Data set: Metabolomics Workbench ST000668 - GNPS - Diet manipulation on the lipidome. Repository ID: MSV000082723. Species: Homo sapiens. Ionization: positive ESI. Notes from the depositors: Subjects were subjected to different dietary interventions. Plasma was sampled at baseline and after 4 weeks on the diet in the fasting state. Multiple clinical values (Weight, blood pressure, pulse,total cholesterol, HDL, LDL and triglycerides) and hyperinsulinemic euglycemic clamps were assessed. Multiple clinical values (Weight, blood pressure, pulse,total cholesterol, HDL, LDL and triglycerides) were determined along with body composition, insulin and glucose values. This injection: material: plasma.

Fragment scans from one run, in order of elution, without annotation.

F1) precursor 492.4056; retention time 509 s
* 102.1288  0.074
* 149.0227  1.000
* 167.0322  0.205
* 191.0691  0.141
* 209.0813  0.186
* 363.1739  0.065
* 391.2834  0.312
* 413.2621  0.292
* 413.2824  0.087
* 478.3885  0.149

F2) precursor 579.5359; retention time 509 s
* 149.0225  1.000
* 167.0341  0.252
* 191.0684  0.142
* 209.0802  0.134
* 279.1626  0.117
* 363.1599  0.030
* 391.2836  0.399
* 413.2611  0.577
* 413.2863  0.089
* 478.3897  0.140

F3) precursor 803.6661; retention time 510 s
* 184.0722  0.523
* 185.0743  0.114
* 186.0764  0.037
* 243.2098  0.027
* 287.2723  0.028
* 369.3495  1.000
* 413.2642  0.026
* 663.5664  0.090
* 698.6038  0.412
* 771.6082  0.296

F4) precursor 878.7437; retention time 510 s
* 184.0725  0.356
* 185.0757  0.056
* 369.3506  0.276
* 549.4842  0.096
* 561.4460  0.051
* 615.4962  0.072
* 698.6030  0.167
* 771.6058  0.111
* 803.6888  1.000
* 843.7053  0.148

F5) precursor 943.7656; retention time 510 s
* 599.5025  0.156
* 627.4617  0.118
* 629.4741  0.271
* 631.4910  0.095
* 803.6880  0.389
* 878.7002  0.914
* 891.6987  0.099
* 909.7062  0.086
* 926.7350  1.000
* 943.7582  0.375

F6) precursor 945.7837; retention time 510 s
* 599.4996  0.100
* 627.4605  0.106
* 629.4753  0.206
* 803.6866  0.293
* 878.6938  0.720
* 891.7059  0.129
* 909.7101  0.120
* 926.7352  0.821
* 943.7567  0.457
* 945.7756  1.000

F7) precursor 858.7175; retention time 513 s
* 184.0725  0.197
* 493.3897  0.042
* 547.4701  0.030
* 703.5640  0.081
* 739.6321  0.163
* 758.5667  0.239
* 760.5823  0.381
* 823.6764  0.268
* 852.6807  1.000
* 858.7077  0.203

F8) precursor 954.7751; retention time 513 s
* 575.5037  0.263
* 589.4800  0.161
* 613.4794  0.282
* 745.5942  0.240
* 851.7099  0.089
* 852.6801  0.145
* 869.7193  0.344
* 904.7574  1.000
* 919.7355  0.100
* 954.7739  0.440

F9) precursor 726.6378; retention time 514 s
* 161.1317  0.019
* 243.2095  0.014
* 301.2170  0.018
* 319.2258  0.031
* 369.3512  0.713
* 663.5662  0.071
* 687.5690  0.074
* 722.6044  0.219
* 726.6366  1.000

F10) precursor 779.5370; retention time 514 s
* 369.1926  0.032
* 369.3501  0.296
* 663.5688  0.051
* 687.5698  0.048
* 722.5463  0.023
* 722.6033  0.121
* 726.5517  0.032
* 726.6348  1.000
* 768.5892  0.033
* 768.6816  0.391

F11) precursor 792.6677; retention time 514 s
* 369.3506  0.259
* 493.3875  0.178
* 519.4033  0.087
* 603.5327  0.086
* 722.6061  0.120
* 726.6358  1.000
* 768.6805  0.478
* 779.5444  0.100
* 779.6348  0.179
* 792.6650  0.497

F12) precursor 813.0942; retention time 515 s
* 184.0724  0.566
* 369.3495  0.206
* 493.3864  0.380
* 519.4022  0.135
* 603.5301  0.155
* 722.6017  0.133
* 726.6318  1.000
* 768.6811  0.516
* 779.6208  0.105
* 792.6678  0.801

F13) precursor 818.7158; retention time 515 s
* 184.0731  0.963
* 185.0759  0.040
* 186.0771  0.027
* 519.4026  0.039
* 797.6838  0.033
* 815.6975  1.000
* 818.7061  0.596

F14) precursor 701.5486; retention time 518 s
* 333.2032  0.094
* 369.3503  0.159
* 370.3534  0.156
* 371.3579  0.154
* 372.3619  0.062
* 666.5794  0.046
* 670.6093  1.000
* 701.5460  0.917

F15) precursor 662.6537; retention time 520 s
* 262.2517  0.053
* 264.2641  0.093
* 266.2875  0.038
* 278.2844  0.508
* 296.2946  0.076
* 369.3445  0.071
* 370.3528  0.036
* 381.3113  0.081
* 626.6208  0.131
* 644.6306  1.000

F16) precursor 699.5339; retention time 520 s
* 147.1166  0.024
* 161.1322  0.027
* 295.2271  0.065
* 296.2296  0.051
* 369.3517  0.664
* 370.3555  1.000
* 644.6312  0.052
* 664.5721  0.160
* 699.5260  0.025

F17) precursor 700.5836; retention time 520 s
* 147.1165  0.030
* 161.1323  0.034
* 295.2262  0.050
* 296.2303  0.047
* 367.3361  0.022
* 369.3510  0.553
* 370.3550  1.000
* 371.3582  0.401
* 664.5726  0.091
* 665.5756  0.128

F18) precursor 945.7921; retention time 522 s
* 575.5002  0.148
* 603.4587  0.063
* 605.4748  0.126
* 629.4750  0.212
* 631.4902  0.076
* 867.7021  0.047
* 878.6964  0.143
* 885.7098  0.069
* 902.7375  0.612
* 945.7798  1.000

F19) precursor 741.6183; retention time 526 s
* 59.0631  0.035
* 147.1169  0.028
* 161.1326  0.037
* 243.2105  0.027
* 293.2112  0.101
* 311.2217  0.031
* 369.3521  1.000
* 370.3557  0.026
* 679.5651  0.081
* 696.5911  0.087

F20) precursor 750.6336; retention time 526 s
* 293.2118  0.076
* 311.2245  0.037
* 369.3509  1.000
* 370.3538  0.061
* 618.6102  0.029
* 679.5643  0.102
* 696.5688  0.029
* 696.5956  0.083
* 741.6403  0.624
* 750.6348  0.443

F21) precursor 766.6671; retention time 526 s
* 88.1130  0.364
* 293.2103  0.081
* 369.3510  0.877
* 370.3553  0.059
* 679.5643  0.123
* 696.5887  0.077
* 741.6387  0.562
* 750.5531  0.043
* 750.6351  0.690
* 766.6697  1.000

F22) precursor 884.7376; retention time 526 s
* 547.4716  0.150
* 549.4880  0.085
* 597.4880  0.135
* 741.6365  0.068
* 766.6676  0.178
* 825.6959  1.000
* 849.6954  0.327
* 858.7108  0.073
* 860.7292  0.380
* 884.7286  0.310

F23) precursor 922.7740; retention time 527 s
* 547.4688  0.179
* 549.4852  0.090
* 575.4999  0.125
* 597.4880  0.123
* 766.6650  0.133
* 825.6927  1.000
* 849.6941  0.656
* 860.7279  0.404
* 884.7249  0.543
* 922.7635  0.616

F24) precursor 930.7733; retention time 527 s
* 601.5163  0.093
* 613.4808  0.106
* 825.6947  0.164
* 849.6937  0.125
* 860.7294  0.062
* 877.7239  0.067
* 884.7256  0.083
* 895.7336  0.165
* 922.7677  0.194
* 930.7721  1.000

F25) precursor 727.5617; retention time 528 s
* 243.2088  0.022
* 369.3517  1.000
* 370.3530  0.057
* 371.3575  0.025
* 663.5676  0.021
* 687.5636  0.045
* 698.5988  0.029
* 722.6039  0.173
* 727.5547  0.037

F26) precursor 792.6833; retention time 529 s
* 88.1122  0.022
* 184.0732  0.263
* 727.5577  0.053
* 727.6418  0.059
* 739.6311  0.316
* 760.5789  0.315
* 786.5974  1.000
* 792.6808  0.102

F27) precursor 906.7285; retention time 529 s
* 491.3723  0.255
* 577.5172  0.715
* 589.4805  0.597
* 615.4963  0.972
* 747.6110  0.585
* 829.7098  0.142
* 851.7097  0.702
* 853.7241  0.144
* 871.7358  1.000
* 886.7421  0.257

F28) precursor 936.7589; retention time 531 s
* 184.0728  0.052
* 599.5018  0.086
* 621.4870  0.036
* 701.5465  0.083
* 724.6219  0.109
* 810.5932  0.086
* 852.6898  0.648
* 878.6967  0.033
* 901.7269  0.478
* 936.7477  1.000

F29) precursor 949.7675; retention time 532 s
* 577.5228  0.021
* 599.4982  0.026
* 604.5369  0.031
* 852.6911  0.075
* 878.6995  0.023
* 901.7261  0.251
* 912.7254  0.022
* 936.7408  0.607
* 947.6924  0.052
* 947.7938  1.000

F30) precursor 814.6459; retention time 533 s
* 184.0730  0.279
* 185.0763  0.032
* 737.6168  1.000
* 737.7453  0.104

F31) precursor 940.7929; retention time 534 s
* 603.5317  0.143
* 615.4955  0.239
* 773.6223  0.150
* 877.7228  0.188
* 879.7354  0.055
* 897.7488  0.240
* 905.7471  0.061
* 932.7065  0.054
* 932.7872  0.664
* 940.7888  1.000

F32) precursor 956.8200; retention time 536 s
* 577.5164  0.037
* 603.5316  0.057
* 639.4938  0.051
* 665.5123  0.032
* 891.6973  0.108
* 903.7390  0.040
* 917.7184  1.000
* 921.7490  0.097

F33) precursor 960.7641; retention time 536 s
* 577.5163  0.067
* 603.5318  0.102
* 623.5026  0.098
* 625.5179  0.062
* 639.4948  0.076
* 903.7393  0.077
* 917.7157  0.536
* 921.7484  0.151
* 925.7250  0.306
* 956.7896  1.000

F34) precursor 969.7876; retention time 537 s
* 599.5029  0.036
* 603.5308  0.034
* 623.5026  0.073
* 625.5194  0.058
* 917.7181  0.144
* 921.7511  0.046
* 925.7268  0.281
* 956.7903  0.270
* 960.8049  1.000
* 969.7741  0.664

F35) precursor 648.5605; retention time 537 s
* 161.0962  0.087
* 203.1171  0.142
* 291.1160  0.127
* 301.1428  0.194
* 372.3525  0.072
* 413.2663  1.000
* 413.2948  0.101
* 441.3012  0.105
* 529.4616  0.250
* 648.5594  0.412

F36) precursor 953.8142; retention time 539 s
* 59.0624  0.066
* 599.4988  0.022
* 600.5054  0.030
* 602.5200  0.029
* 902.7250  0.174
* 918.7274  0.023
* 936.7285  0.033
* 937.7446  0.858
* 951.6609  0.025
* 951.7688  1.000

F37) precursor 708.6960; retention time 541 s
* 264.2685  0.053
* 301.2167  0.052
* 367.3338  0.049
* 369.3512  1.000
* 632.6304  0.311
* 647.4555  0.114
* 650.6411  0.065
* 669.5588  0.728
* 690.6163  0.045
* 708.6927  0.167

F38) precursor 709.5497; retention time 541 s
* 323.1974  0.013
* 341.2079  0.050
* 369.3514  0.223
* 370.3539  0.028
* 632.6320  0.073
* 647.4581  0.021
* 650.6390  0.015
* 669.5573  0.153
* 690.6165  0.020
* 709.5523  1.000

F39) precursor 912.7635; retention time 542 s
* 575.5021  0.095
* 577.5166  0.051
* 595.4708  0.049
* 597.4858  0.045
* 601.5170  0.058
* 854.7141  0.095
* 877.7252  1.000
* 895.7285  0.060
* 906.7678  0.175
* 912.7563  0.727

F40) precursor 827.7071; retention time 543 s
* 184.0731  0.148
* 369.3512  0.994
* 549.4852  0.077
* 669.5598  0.205
* 704.5818  0.168
* 732.5544  0.085
* 732.6252  0.503
* 774.5906  0.066
* 774.6649  0.465
* 827.7067  1.000

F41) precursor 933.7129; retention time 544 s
* 597.4861  0.089
* 604.5356  0.105
* 616.4959  0.083
* 853.7227  0.231
* 880.7432  0.387
* 881.7474  0.608
* 898.7549  0.179
* 915.6991  0.087
* 915.7771  0.088
* 916.7881  1.000

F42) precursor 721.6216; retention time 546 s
* 59.0629  0.162
* 317.2093  0.047
* 369.3510  0.105
* 370.3538  0.061
* 646.5628  0.050
* 646.6465  0.187
* 664.6519  0.044
* 686.5542  1.000
* 686.6322  0.077
* 721.6202  0.574

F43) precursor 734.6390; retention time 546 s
* 317.2064  0.039
* 369.3508  0.305
* 370.3543  0.099
* 646.5577  0.053
* 646.6461  0.156
* 686.5548  1.000
* 686.6406  0.070
* 716.6334  0.040
* 721.6205  0.880
* 734.6362  0.375

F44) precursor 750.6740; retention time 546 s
* 88.1133  0.504
* 369.3503  0.347
* 370.3555  0.065
* 575.5055  0.056
* 646.6489  0.166
* 686.5524  0.747
* 686.6435  0.058
* 721.6212  0.692
* 734.6312  0.449
* 750.6729  1.000

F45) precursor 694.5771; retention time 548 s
* 299.1967  0.022
* 317.2062  0.102
* 367.3334  0.032
* 369.3490  0.560
* 579.5319  0.084
* 645.5544  0.111
* 671.5724  0.040
* 680.5999  0.024
* 685.5491  1.000
* 694.5715  0.080

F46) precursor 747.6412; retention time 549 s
* 59.0627  0.194
* 293.2104  0.064
* 311.2203  0.072
* 369.3506  1.000
* 370.3530  0.035
* 579.5308  0.028
* 679.5636  0.034
* 685.5472  0.189
* 696.5861  0.469
* 747.6343  0.652

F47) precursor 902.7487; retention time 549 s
* 184.0716  0.057
* 369.3499  0.090
* 575.4997  0.074
* 629.4716  0.066
* 696.5876  0.103
* 747.6312  0.235
* 760.5767  0.557
* 766.6640  0.672
* 867.7342  0.304
* 902.7463  1.000

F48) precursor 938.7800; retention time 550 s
* 575.4991  0.105
* 599.4968  0.036
* 601.5150  0.275
* 621.4828  0.055
* 623.4988  0.083
* 647.4987  0.076
* 879.7382  0.176
* 903.7381  1.000
* 919.7303  0.923
* 938.7722  0.903

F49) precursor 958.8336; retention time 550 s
* 575.4984  0.132
* 601.5145  0.299
* 603.5302  0.068
* 623.4988  0.111
* 647.4994  0.094
* 879.7417  0.061
* 903.7380  1.000
* 919.7296  0.347
* 923.7584  0.062
* 938.7714  0.657

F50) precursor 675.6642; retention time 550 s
* 279.2312  0.031
* 360.3519  0.210
* 369.3505  0.109
* 640.6280  1.000
* 647.4556  0.101
* 647.5747  0.604
* 675.6613  0.110

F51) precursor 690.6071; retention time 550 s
* 360.3517  0.237
* 369.3506  0.056
* 370.3540  0.044
* 371.3580  0.030
* 640.6279  1.000
* 647.4587  0.056
* 647.5730  0.281
* 675.6641  0.088

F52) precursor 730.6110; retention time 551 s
* 343.2238  0.032
* 367.3326  0.023
* 369.3509  0.829
* 370.3540  0.046
* 695.5740  0.101
* 710.6393  0.044
* 711.5657  0.749
* 711.6365  0.091
* 723.6363  1.000
* 730.6111  0.164

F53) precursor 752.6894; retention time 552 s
* 88.1133  0.680
* 369.3495  0.398
* 370.3523  0.151
* 695.5709  0.046
* 711.5643  0.229
* 723.6341  0.295
* 730.6079  0.077
* 735.5650  0.224
* 735.6416  0.440
* 752.6868  1.000

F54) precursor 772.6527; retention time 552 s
* 88.1121  0.031
* 369.3498  0.172
* 370.3527  0.075
* 711.5663  0.153
* 723.6376  0.197
* 730.6041  0.056
* 735.5627  0.144
* 735.6442  0.236
* 752.6865  1.000
* 772.6532  0.169

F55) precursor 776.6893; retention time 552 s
* 88.1129  0.634
* 369.3493  0.130
* 711.5634  0.103
* 723.6381  0.163
* 735.5652  0.114
* 735.6462  0.199
* 752.6849  0.761
* 772.5828  0.072
* 772.6510  0.214
* 776.6881  1.000

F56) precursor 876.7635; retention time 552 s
* 369.3515  0.084
* 711.5647  0.087
* 723.6334  0.100
* 735.5637  0.094
* 735.6425  0.117
* 752.6890  0.553
* 772.6523  0.122
* 776.6892  1.000
* 841.7231  0.379
* 876.7563  0.175

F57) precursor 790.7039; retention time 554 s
* 102.1285  0.215
* 161.1313  0.023
* 184.0735  0.022
* 303.2303  0.020
* 319.2247  0.050
* 369.3504  0.636
* 671.5739  0.121
* 687.5649  0.557
* 688.5715  1.000
* 790.7007  0.317

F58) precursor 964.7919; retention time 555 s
* 261.2206  0.073
* 573.4850  0.209
* 575.5015  0.068
* 577.5162  0.257
* 599.4994  0.309
* 837.7287  0.086
* 855.7391  1.000
* 890.7750  0.258
* 929.7534  0.256
* 964.7872  0.349

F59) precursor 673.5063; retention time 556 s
* 161.1319  0.040
* 367.3348  0.070
* 369.3507  1.000
* 370.3541  0.521
* 371.3575  0.336
* 383.3295  0.051
* 384.3333  0.091
* 638.6134  0.048
* 647.5728  0.116
* 664.5973  0.220

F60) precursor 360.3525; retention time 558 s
* 55.0585  0.024
* 57.0714  0.220
* 61.0608  0.033
* 71.0872  0.090
* 81.0716  0.038
* 123.1178  0.059
* 163.0761  0.121
* 163.0867  0.082
* 360.3497  1.000

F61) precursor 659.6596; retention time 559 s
* 279.2295  0.035
* 280.2349  0.047
* 360.2940  0.031
* 367.3328  0.103
* 369.3488  0.375
* 370.3531  0.105
* 371.3552  0.090
* 383.3296  0.137
* 641.6305  0.101
* 649.5781  1.000

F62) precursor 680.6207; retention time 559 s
* 243.2101  0.019
* 295.2248  0.026
* 303.2315  0.032
* 367.3358  0.025
* 369.3507  0.644
* 383.3291  0.086
* 649.5773  0.075
* 663.5684  0.048
* 671.5743  0.396
* 680.6187  1.000

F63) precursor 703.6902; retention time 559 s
* 184.0733  0.026
* 369.3499  0.289
* 383.3285  0.088
* 649.5746  0.036
* 663.5651  0.042
* 671.5729  0.200
* 680.6171  1.000
* 703.6927  0.065

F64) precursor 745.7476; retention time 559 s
* 88.1128  0.067
* 184.0725  0.056
* 369.3503  0.236
* 383.3284  0.078
* 649.5775  0.047
* 671.5728  0.223
* 680.6163  1.000
* 703.5420  0.344
* 703.6918  0.106
* 745.7377  0.079

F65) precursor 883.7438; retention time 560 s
* 261.2205  0.080
* 551.5015  0.411
* 573.4847  0.510
* 601.5096  0.062
* 680.6171  0.170
* 703.5496  0.066
* 745.6179  0.058
* 811.7131  0.114
* 829.7241  1.000
* 864.7535  0.560

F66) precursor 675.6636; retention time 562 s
* 360.3524  0.395
* 640.6258  1.000
* 658.6378  0.030
* 675.6642  0.169

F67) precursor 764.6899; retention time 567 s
* 102.1295  0.223
* 750.6721  0.325
* 762.2450  0.008
* 764.6872  1.000

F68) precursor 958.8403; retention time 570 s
* 88.1133  0.042
* 601.5137  0.018
* 602.5200  0.029
* 603.5313  0.016
* 605.5474  0.038
* 884.7722  0.148
* 893.7151  0.069
* 919.7327  0.780
* 923.7677  0.018
* 958.8341  1.000

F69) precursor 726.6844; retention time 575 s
* 88.1132  0.068
* 369.3509  1.000
* 383.3304  0.112
* 453.3924  0.116
* 467.4058  0.086
* 481.4258  0.107
* 509.4545  0.073
* 537.4860  0.088
* 639.5654  0.107
* 656.5920  0.344

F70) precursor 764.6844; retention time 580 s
* 102.1287  0.072
* 369.3516  0.150
* 465.3935  0.100
* 467.4078  0.122
* 491.4084  0.131
* 575.5012  0.087
* 577.5180  0.053
* 689.5793  0.136
* 750.6744  0.825
* 764.6768  1.000

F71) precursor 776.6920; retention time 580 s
* 88.1130  0.074
* 465.3928  0.131
* 467.4093  0.145
* 491.4070  0.159
* 575.5015  0.118
* 577.5174  0.092
* 689.5836  0.086
* 750.6719  0.595
* 764.6760  1.000
* 776.6881  0.322

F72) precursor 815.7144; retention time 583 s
* 184.0730  0.669
* 491.4080  0.107
* 493.4232  0.150
* 495.4398  0.134
* 517.4241  0.111
* 545.4544  0.114
* 573.4866  0.103
* 575.5018  0.071
* 601.5182  0.087
* 790.6906  1.000

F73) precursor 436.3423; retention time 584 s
* 57.0711  0.110
* 71.0859  0.054
* 71.0986  0.046
* 121.0288  0.161
* 121.0401  0.040
* 149.0216  1.000
* 167.0320  0.118
* 191.0697  0.076
* 436.3478  0.114

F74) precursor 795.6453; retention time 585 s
* 184.0730  0.402
* 369.3505  0.132
* 663.5706  0.065
* 680.5916  0.046
* 784.5794  0.259
* 784.6316  0.042
* 786.5950  1.000
* 787.6011  0.872
* 787.6586  0.347
* 795.6433  0.836

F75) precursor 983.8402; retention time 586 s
* 59.0632  0.035
* 595.4726  0.036
* 597.4824  0.048
* 875.7148  0.040
* 892.7346  0.343
* 897.6907  0.873
* 922.7846  0.041
* 931.8046  0.336
* 957.8192  1.000
* 983.8359  0.525

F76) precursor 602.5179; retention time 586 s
* 88.1137  0.453
* 88.1235  0.064
* 149.0197  0.124
* 201.0657  0.192
* 212.1122  0.198
* 219.0885  0.151
* 251.0455  0.054
* 325.2170  0.061
* 391.2764  0.268
* 492.4010  1.000

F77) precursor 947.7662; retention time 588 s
* 605.5481  0.065
* 615.4950  0.062
* 617.5120  0.118
* 842.7192  0.096
* 866.7189  0.098
* 899.7634  0.223
* 912.8057  0.059
* 916.7920  0.298
* 921.7499  1.000
* 947.7657  0.969

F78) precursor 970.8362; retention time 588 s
* 617.5084  0.049
* 842.7183  0.044
* 866.7204  0.054
* 899.7666  0.108
* 912.8085  0.044
* 916.7921  0.133
* 921.7468  0.496
* 935.8041  0.103
* 947.7628  1.000
* 970.8325  0.254

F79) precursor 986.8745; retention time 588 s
* 605.5499  0.047
* 866.7226  0.061
* 899.7633  0.102
* 912.8013  0.042
* 916.7847  0.082
* 921.7477  0.372
* 935.8004  0.185
* 947.7625  1.000
* 970.8358  0.372
* 986.8637  0.313

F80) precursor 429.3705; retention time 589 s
* 121.0290  0.021
* 149.0232  1.000
* 167.0332  0.105
* 191.0701  0.037
* 209.0790  0.024
* 279.1601  0.048
* 367.3369  0.187
* 391.2828  0.150
* 429.3694  0.089

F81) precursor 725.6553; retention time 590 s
* 149.0227  0.065
* 303.2304  0.056
* 367.3349  0.239
* 369.3497  1.000
* 370.3534  0.175
* 385.3450  0.045
* 391.2813  0.084
* 429.3713  0.088
* 648.5794  0.042
* 706.6096  0.267

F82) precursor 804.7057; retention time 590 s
* 184.0725  0.306
* 367.3351  0.095
* 369.3502  0.337
* 370.3540  0.120
* 509.4558  0.058
* 545.4524  0.042
* 706.6063  0.117
* 725.6428  0.113
* 760.5802  1.000
* 804.7029  0.555

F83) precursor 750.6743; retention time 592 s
* 88.1133  0.395
* 369.3504  0.414
* 467.4090  0.308
* 495.4401  0.165
* 523.4680  0.120
* 551.5046  0.115
* 685.5505  0.432
* 721.6236  0.705
* 740.6697  0.572
* 750.6730  1.000

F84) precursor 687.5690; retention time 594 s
* 147.1169  0.034
* 161.1337  0.037
* 319.2238  0.048
* 367.3351  0.255
* 369.3517  1.000
* 385.3460  0.108
* 647.5795  0.028
* 665.5825  0.069
* 682.6104  0.406
* 687.5664  0.806

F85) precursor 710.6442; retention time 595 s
* 319.2241  0.080
* 367.3357  0.103
* 369.3500  0.474
* 385.3460  0.045
* 647.5740  0.021
* 665.5800  0.038
* 682.6099  0.261
* 687.5652  1.000
* 710.6399  0.534

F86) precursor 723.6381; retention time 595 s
* 59.0626  0.337
* 319.2231  0.064
* 367.3344  0.128
* 369.3496  0.369
* 385.3449  0.034
* 665.5891  0.043
* 682.6113  0.280
* 687.5648  0.946
* 710.6417  0.765
* 723.6376  1.000

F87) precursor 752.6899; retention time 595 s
* 88.1133  0.407
* 319.2249  0.030
* 367.3362  0.051
* 369.3519  0.232
* 665.5854  0.029
* 682.6105  0.177
* 687.5651  0.707
* 710.6403  0.552
* 723.6351  1.000
* 752.6868  0.948

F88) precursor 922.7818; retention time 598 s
* 599.4969  0.026
* 844.7311  0.036
* 849.6907  0.614
* 859.7419  0.248
* 876.7059  0.424
* 876.7863  0.037
* 902.7151  0.303
* 902.8102  0.142
* 905.7441  0.039
* 922.7771  1.000

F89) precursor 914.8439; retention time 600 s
* 88.1138  0.409
* 577.5166  0.676
* 601.5146  0.109
* 603.5311  0.586
* 615.4948  0.063
* 871.7329  0.108
* 885.6690  0.188
* 885.7612  0.153
* 888.7713  1.000
* 897.7462  0.101

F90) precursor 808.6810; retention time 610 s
* 369.3513  0.115
* 495.4389  0.366
* 509.4552  0.193
* 521.4550  0.452
* 523.4700  0.218
* 535.4685  0.097
* 549.4860  0.604
* 563.5016  0.151
* 577.5157  0.216
* 794.7190  1.000

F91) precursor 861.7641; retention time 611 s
* 59.0633  0.084
* 559.4707  0.089
* 561.4858  0.203
* 563.5000  0.109
* 585.4834  0.036
* 599.4993  0.124
* 601.5162  0.161
* 841.7234  0.078
* 858.7502  0.960
* 861.7611  1.000

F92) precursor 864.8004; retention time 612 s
* 88.1139  0.054
* 561.4841  0.065
* 563.5005  0.050
* 564.5017  0.041
* 577.5162  0.041
* 601.5125  0.050
* 602.5175  0.041
* 858.7498  0.305
* 861.7614  1.000
* 864.7916  0.315

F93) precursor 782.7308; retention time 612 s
* 184.0735  0.324
* 481.4272  0.089
* 495.4298  0.035
* 495.4543  0.055
* 509.4528  0.601
* 523.4719  0.335
* 537.4811  0.452
* 551.5013  0.054
* 565.5197  0.086
* 782.7205  1.000

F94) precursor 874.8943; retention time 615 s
* 574.4890  0.318
* 575.4962  0.650
* 576.5031  0.971
* 577.5065  1.000
* 578.5193  0.222
* 579.5233  0.223
* 600.5042  0.743
* 601.5074  0.890
* 603.5235  0.205
* 857.7458  0.817

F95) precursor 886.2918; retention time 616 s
* 574.4875  0.229
* 575.4958  0.528
* 576.5044  0.880
* 577.5080  1.000
* 578.5173  0.202
* 600.5040  0.588
* 601.5079  0.776
* 857.7458  0.259
* 874.7717  0.430
* 886.2938  0.281

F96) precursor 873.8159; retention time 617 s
* 573.4870  0.384
* 574.4899  0.634
* 575.5012  0.781
* 576.5039  0.887
* 577.5170  0.390
* 578.5206  0.607
* 599.5016  0.584
* 600.5048  1.000
* 602.5204  0.370
* 856.7439  0.845

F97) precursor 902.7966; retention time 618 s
* 575.5013  0.072
* 599.5016  0.645
* 601.5162  0.656
* 602.5140  0.068
* 603.5302  0.336
* 625.5165  0.077
* 881.7543  0.109
* 885.7646  0.060
* 898.7800  0.060
* 902.7979  1.000

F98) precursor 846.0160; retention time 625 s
* 523.4705  0.748
* 549.4867  1.000
* 551.5012  0.177
* 577.5171  0.621
* 822.7521  0.918

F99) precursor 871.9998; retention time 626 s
* 549.4853  0.153
* 551.4987  0.175
* 573.4861  0.025
* 575.4999  0.401
* 577.5173  0.097
* 599.5019  0.024
* 603.5312  0.055
* 848.7607  0.035
* 853.7217  1.000

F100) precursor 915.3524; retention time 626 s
* 575.5009  0.139
* 577.5159  0.128
* 601.5169  0.144
* 609.8640  0.067
* 610.8702  0.920
* 611.8771  1.000
* 612.8834  0.600
* 613.8892  0.205
* 614.8934  0.022
* 889.7927  0.074
